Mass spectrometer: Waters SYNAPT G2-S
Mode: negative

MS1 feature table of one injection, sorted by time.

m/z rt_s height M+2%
245.088 521 2.0e2 -
398.216 521 1.9e2 -
301.163 521 1.7e2 -
425.350 521 1.7e2 -
588.443 521 1.6e2 -
267.092 521 1.3e2 -
1017.571 525 2.9e2 -
391.241 525 2.1e2 -
1175.676 525 2.0e2 -
369.165 525 2.0e2 -
267.198 525 2.0e2 -
519.346 525 1.8e2 -
215.170 525 1.7e2 -
185.090 528 2.0e2 -
951.605 528 1.8e2 -
281.105 528 1.7e2 -
477.309 531 2.4e2 -
410.148 531 2.2e2 -
310.927 531 1.8e2 -
243.199 531 1.7e2 -
229.957 531 1.6e2 -
347.108 531 1.5e2 -
305.174 531 1.4e2 -
817.450 531 1.4e2 -
223.011 534 2.9e2 -
467.390 534 2.2e2 -
338.202 534 2.1e2 -
158.902 534 1.4e2 -
298.954 537 2.7e2 -
437.181 537 1.6e2 -
354.142 537 1.5e2 -
167.045 537 1.4e2 -
611.271 540 2.8e2 -
308.148 540 1.9e2 -
429.139 540 1.9e2 -
311.220 540 1.9e2 -
145.940 540 1.9e2 -
410.150 543 2.2e2 -
479.353 543 1.9e2 -
143.998 543 1.9e2 -
1017.574 543 1.8e2 -
263.132 543 1.5e2 -
135.056 543 1.4e2 -
259.038 546 3.0e2 -
333.130 546 3.0e2 -
309.204 546 2.0e2 -
277.182 549 2.5e2 -
405.254 549 2.3e2 -
337.175 549 2.0e2 -
395.241 549 2.0e2 -
129.986 549 2.0e2 -
291.078 549 1.9e2 -
217.116 549 1.9e2 -
156.904 554 2.9e2 -
491.336 554 2.7e2 -
281.140 554 2.2e2 -
295.181 554 2.0e2 -
239.070 554 2.0e2 -
215.134 554 1.9e2 -
128.939 554 1.8e2 -
134.905 554 1.6e2 -
195.037 554 1.6e2 -
367.276 554 1.6e2 -
395.161 554 1.4e2 -
327.250 554 1.4e2 -
134.058 557 2.8e2 -
310.146 557 2.4e2 -
162.028 557 2.4e2 -
167.116 557 2.3e2 -
238.076 557 2.3e2 -
171.111 557 2.2e2 -
313.102 557 2.2e2 -
237.118 557 2.1e2 -
186.121 557 2.0e2 -
169.096 557 2.0e2 -
168.038 557 2.0e2 -
199.104 557 1.9e2 -
220.152 557 1.9e2 -
290.141 557 1.7e2 -
182.018 557 1.6e2 -
164.903 557 1.5e2 -
287.222 557 1.5e2 -
639.414 560 2.2e2 -
282.251 560 2.1e2 -
228.165 560 2.0e2 -
247.171 560 1.8e2 -
468.198 560 1.6e2 -
253.085 560 1.6e2 -
154.024 560 1.5e2 -
208.032 560 1.3e2 -
197.088 560 1.3e2 -
295.175 563 3.0e2 -
439.364 563 2.1e2 -
197.162 563 2.1e2 -
533.358 563 2.0e2 -
199.032 563 2.0e2 -
251.168 563 1.9e2 -
328.178 563 1.8e2 -
313.177 563 1.7e2 -
229.148 563 1.7e2 -
